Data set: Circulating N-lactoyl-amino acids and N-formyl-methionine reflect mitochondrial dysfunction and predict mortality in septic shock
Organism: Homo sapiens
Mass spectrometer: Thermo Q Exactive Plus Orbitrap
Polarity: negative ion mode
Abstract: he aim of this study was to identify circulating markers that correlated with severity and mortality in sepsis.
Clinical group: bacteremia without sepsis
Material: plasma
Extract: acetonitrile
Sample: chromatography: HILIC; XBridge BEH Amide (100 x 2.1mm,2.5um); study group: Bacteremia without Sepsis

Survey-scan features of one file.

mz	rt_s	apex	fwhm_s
191.073	233	2.1e5	6
298.043	233	2.0e5	5
825.839	233	2.0e5	6
272.795	233	2.0e5	11
174.077	233	1.9e5	5
268.054	233	1.9e5	7
159.024	233	1.9e5	8
371.105	233	1.8e5	10
627.375	233	1.8e5	5
286.772	233	1.8e5	11
293.176	233	1.5e5	13
275.036	233	1.4e5	10
386.715	233	1.3e5	7
148.991	233	1.3e5	7
175.001	233	1.3e5	11
294.993	233	1.2e5	6
191.083	233	1.2e5	5
231.027	233	9.8e4	11
155.866	233	9.4e4	7
273.092	233	9.1e4	13
130.087	233	8.6e4	8
162.023	233	8.5e4	8
329.153	233	8.1e4	10
300.067	233	7.7e4	11
226.816	233	7.6e4	12
373.102	233	7.0e4	7
271.041	233	6.9e4	7
400.692	233	6.2e4	8
326.083	233	6.1e4	8
228.813	233	6.1e4	8
342.078	233	5.9e4	11
214.836	233	5.6e4	11
171.832	233	5.2e4	11
399.166	234	5.9e5	5
197.808	234	4.5e5	12
173.004	234	2.9e5	8
251.129	234	2.4e5	7
91.030	234	2.3e5	10
199.805	234	2.2e5	18
328.757	234	2.0e5	10
130.957	234	1.6e5	21
282.778	234	1.4e5	11
324.763	234	1.3e5	8
169.834	234	1.3e5	13
384.718	234	1.2e5	10
153.869	234	1.0e5	8
330.754	234	9.5e4	8
444.674	234	9.3e4	8
342.734	234	9.2e4	8
227.129	234	9.1e4	11
442.677	234	8.5e4	8
344.731	234	8.3e4	8
525.271	234	7.1e4	6
398.104	234	6.8e4	10
225.098	234	6.3e4	7
382.721	234	5.9e4	7
327.066	234	5.9e4	7
236.953	234	4.5e4	11
354.120	235	7.3e5	6
241.145	235	7.1e5	6
195.811	235	3.5e5	18
231.064	235	3.3e5	7
233.103	235	1.3e5	6
198.114	235	1.1e5	7
261.088	235	9.9e4	6
171.116	235	7.6e4	6
84.029	235	6.0e4	29
325.081	237	3.9e5	8
229.144	237	2.1e5	5
315.181	237	1.7e5	5
327.078	237	1.3e5	6
233.061	237	1.1e5	6
195.087	237	9.0e4	6
325.050	237	6.9e4	7
252.122	237	6.8e4	7
502.633	237	6.0e4	7
388.712	237	5.1e4	7
458.651	237	4.8e4	6
284.268	237	3.2e4	7
576.565	237	3.2e4	5
160.062	238	1.7e5	5
140.913	238	1.2e5	16
184.061	238	1.2e5	10
236.056	238	5.3e4	6
170.057	238	4.5e4	7
99.045	239	5.8e5	5
172.098	239	1.0e5	5
228.028	239	4.2e4	6
120.057	239	3.3e4	10
114.934	239	3.2e4	6
131.071	240	2.9e5	7
232.976	240	2.3e5	7
132.921	240	6.8e4	6
250.835	240	6.2e4	5
248.838	240	5.2e4	5
141.011	240	3.8e4	6
613.906	241	4.3e5	7
124.002	241	3.1e5	17
119.947	241	2.9e5	13
91.030	241	2.3e5	7
121.944	241	1.1e5	17
685.927	241	8.5e4	7
74.962	241	8.4e4	17
257.819	241	6.6e4	5
172.958	241	5.4e4	9
143.021	241	5.3e4	10
134.918	241	4.7e4	5
175.098	241	3.9e4	5
155.010	243	5.4e5	6
261.007	243	2.5e5	5
228.064	243	7.8e4	7
185.022	243	7.7e4	14
250.982	243	5.9e4	9
167.932	243	5.7e4	6
256.059	243	4.1e4	6
156.965	243	4.0e4	5
273.108	243	3.8e4	5
123.056	243	3.4e4	9
165.019	244	7.7e5	5
111.020	244	6.0e5	6
227.104	244	4.8e5	6
539.250	244	4.2e5	5
443.156	244	3.6e5	8
285.086	244	2.7e5	6
319.000	244	2.7e5	7
428.957	244	2.4e5	7
116.050	244	2.4e5	6
308.078	244	1.9e5	4
225.065	244	1.9e5	7
239.059	244	1.8e5	6
320.997	244	1.6e5	7
259.013	244	1.2e5	9
376.959	244	1.2e5	6
204.080	244	1.0e5	5
343.044	244	8.0e4	9
809.808	244	7.2e4	4
283.023	244	7.1e4	11
307.067	244	6.8e4	9
192.088	244	3.2e4	5
370.999	245	6.8e5	5
147.030	245	3.8e5	9
541.266	245	1.8e5	7
182.028	245	1.6e5	6
220.063	245	1.4e5	6
487.113	245	1.4e5	5
277.015	245	1.4e5	7
429.154	245	1.2e5	6
250.073	245	1.1e5	11
247.063	245	8.1e4	8
256.103	246	8.9e5	6
196.048	246	8.5e5	6
261.079	246	8.5e5	6
291.996	246	7.5e5	7
118.031	246	6.7e5	9
357.066	246	5.9e5	6
257.035	246	5.6e5	6
179.056	246	4.9e5	7
273.986	246	4.1e5	8
263.092	246	3.7e5	6
206.067	246	3.6e5	7
253.093	246	3.6e5	6
288.986	246	2.9e5	9
280.083	246	2.7e5	8
359.080	246	2.6e5	7
149.993	246	2.5e5	9
334.043	246	2.4e5	9
277.073	246	2.4e5	7
260.082	246	2.2e5	6
270.975	246	2.2e5	6
117.034	246	2.1e5	9
92.518	246	1.8e5	7
356.070	246	1.8e5	6
91.555	246	1.7e5	7
238.055	246	1.6e5	8
165.069	246	1.6e5	8
291.000	246	1.6e5	9
269.055	246	1.5e5	7
287.990	246	1.3e5	7
285.145	246	1.2e5	6
220.022	246	1.2e5	6
118.969	246	1.1e5	14
114.024	246	9.9e4	6
283.030	246	8.8e4	9
292.996	246	8.6e4	11
331.033	246	8.1e4	9
220.045	246	7.5e4	7
124.040	246	7.5e4	23
242.985	246	7.2e4	21
286.022	246	7.1e4	7
205.034	246	5.0e4	12
93.039	247	7.3e5	5
74.024	247	6.8e5	5
781.812	247	5.0e5	7
147.066	247	4.2e5	6
115.020	247	3.8e5	8
71.014	247	3.5e5	8
328.140	247	3.1e5	6
195.066	247	3.1e5	5
246.075	247	2.7e5	7
221.012	247	2.2e5	6
196.008	247	1.6e5	6
302.065	247	1.5e5	5
279.087	247	1.4e5	7
131.038	247	1.1e5	9
314.100	247	9.4e4	8
128.011	247	8.0e4	6
309.086	247	7.9e4	6
153.042	247	7.6e4	6
207.077	249	7.7e5	7
171.027	249	4.7e5	11
723.882	249	3.6e5	7
222.030	249	3.5e5	7
202.068	249	3.2e5	5
746.907	249	2.3e5	7
741.869	249	1.5e5	6
144.045	249	1.4e5	9
79.990	249	1.4e5	5
146.061	249	1.4e5	6
783.809	249	1.3e5	7
133.014	249	1.2e5	3
198.088	249	1.1e5	5
743.932	249	9.9e4	5
272.989	249	9.9e4	8
138.037	249	6.4e4	9
245.064	249	6.2e4	8
92.005	250	8.5e5	8
627.375	250	6.6e5	6
205.078	250	6.0e5	5
200.061	250	5.8e5	5
160.040	250	4.9e5	11
683.911	250	4.7e5	7
391.028	250	4.6e5	5
515.270	250	2.7e5	4
217.080	250	2.5e5	4
185.043	250	2.4e5	7
218.064	250	2.1e5	5
328.151	250	2.0e5	8
279.098	250	1.8e5	5
220.070	250	1.2e5	4
215.054	250	1.0e5	4
151.990	250	7.4e4	8
378.242	250	7.1e4	20
164.001	250	6.4e4	5
471.245	251	3.6e5	5
117.056	251	3.4e5	12
855.804	251	2.5e5	5
116.972	251	2.5e5	16
132.027	251	1.6e5	7
427.218	252	4.0e5	5
221.006	252	3.2e5	7
244.094	252	1.5e5	5
99.008	252	1.3e5	13
181.009	252	1.3e5	12
157.087	252	6.7e4	42
115.921	252	5.2e4	6
280.097	252	4.7e4	9
383.192	253	4.5e5	7
833.806	253	4.3e5	4
102.064	253	7.7e4	50
167.013	253	7.2e4	5
234.976	253	4.2e4	47
965.894	254	8.6e5	5
797.829	254	5.2e5	5
129.019	254	5.0e5	7
116.072	254	3.0e5	6
99.009	254	2.6e5	7
212.090	254	2.5e5	6
173.057	254	1.9e5	6
174.017	254	1.7e5	5
190.072	254	1.0e5	7
159.077	254	9.4e4	6
226.075	254	5.4e4	8
86.207	256	4.4e5	5
90.205	256	4.4e5	6
339.166	256	4.3e5	6
86.319	256	4.0e5	5
158.082	256	2.4e5	7
940.925	256	1.6e5	6
186.077	256	1.2e5	7
93.097	256	1.2e5	6
223.098	256	9.9e4	6
173.082	256	6.8e4	9
110.036	256	5.7e4	46
271.052	256	5.0e4	8
265.075	256	4.8e4	46
958.899	256	4.6e4	6
127.040	256	4.6e4	18
169.087	256	3.4e4	12
157.062	256	3.1e4	33
818.853	257	7.9e5	7
92.877	257	7.6e5	5
865.878	257	5.4e5	7
295.140	257	4.1e5	5
119.017	257	2.2e5	30
233.078	257	2.0e5	6
92.876	257	1.8e5	5
143.046	257	1.6e5	6
186.052	257	1.3e5	5
92.989	257	1.3e5	5
90.317	257	1.1e5	7
909.904	257	1.0e5	5
251.129	257	1.0e5	7
219.087	257	8.8e4	5
145.051	257	8.7e4	13
171.103	257	8.6e4	12
161.082	257	7.6e4	5
288.120	257	7.4e4	5
279.233	257	6.7e4	22
419.229	257	5.7e4	8
158.939	257	5.5e4	13
893.784	257	5.5e4	7
776.347	257	5.1e4	6
203.092	257	5.0e4	9
125.035	257	4.5e4	13
159.066	257	4.1e4	12
214.135	257	3.6e4	6
295.807	257	3.2e4	23
857.850	258	3.9e5	19
821.852	258	2.5e5	7
103.015	258	2.5e5	5
452.077	258	2.5e5	9
860.864	258	2.3e5	7
119.030	258	1.9e5	4
541.265	258	1.7e5	6
911.920	258	1.7e5	6
193.964	258	1.6e5	6
90.428	258	1.4e5	8
90.204	258	1.3e5	12
293.176	258	1.3e5	9
475.136	258	1.2e5	5
776.580	258	9.1e4	7
86.431	258	8.5e4	6
775.136	258	7.9e4	6
119.078	258	7.0e4	4
118.991	258	6.9e4	6
244.059	258	6.8e4	6
776.791	258	6.5e4	5
304.122	258	5.6e4	7
227.202	258	4.9e4	33
90.426	258	4.6e4	8
253.217	258	3.4e4	24
119.025	258	3.2e4	9
153.030	259	6.1e5	6
216.088	259	2.9e5	4
363.104	259	2.4e5	5
574.092	259	2.0e5	6
379.034	259	1.3e5	4
400.097	259	1.1e5	5
580.111	259	9.4e4	4
306.058	259	7.0e4	6
286.039	259	6.0e4	14
201.088	259	6.0e4	5
144.030	259	5.8e4	9
191.093	259	5.1e4	8
159.030	259	4.2e4	6
284.268	259	4.1e4	14
120.041	259	3.5e4	5
159.056	259	3.0e4	7
372.076	260	7.9e5	5
251.114	260	4.7e5	5
119.031	260	2.1e5	10
253.108	260	1.9e5	6
227.129	260	1.7e5	9
131.071	260	6.4e4	21
102.038	260	4.0e4	46
140.010	261	2.5e5	10
527.214	261	2.5e5	6
212.002	261	1.9e5	7
139.026	261	1.6e5	7
350.039	261	1.3e5	7
124.023	261	1.2e5	7
184.013	261	1.2e5	7
96.021	261	1.0e5	8
168.012	261	1.0e5	6
97.005	261	9.7e4	7
122.025	261	5.9e4	12
410.060	261	5.9e4	7
394.028	261	5.0e4	7
140.035	261	3.9e4	31
146.046	263	4.9e5	6
312.109	263	1.8e5	5
244.094	263	1.5e5	8
244.083	263	1.2e5	5
539.250	263	1.1e5	11
207.087	263	9.3e4	4
304.067	263	7.1e4	6
185.082	263	6.0e4	5
210.932	263	5.2e4	6
269.035	263	5.2e4	5
412.039	263	4.4e4	7
280.070	263	3.6e4	6
613.359	264	5.7e5	6
200.104	264	1.4e5	12
318.997	264	1.3e5	6
208.935	264	1.3e5	6
223.009	264	1.0e5	6
356.099	264	1.0e5	6
154.062	264	9.1e4	10
247.063	264	9.0e4	6
916.864	264	6.9e4	8
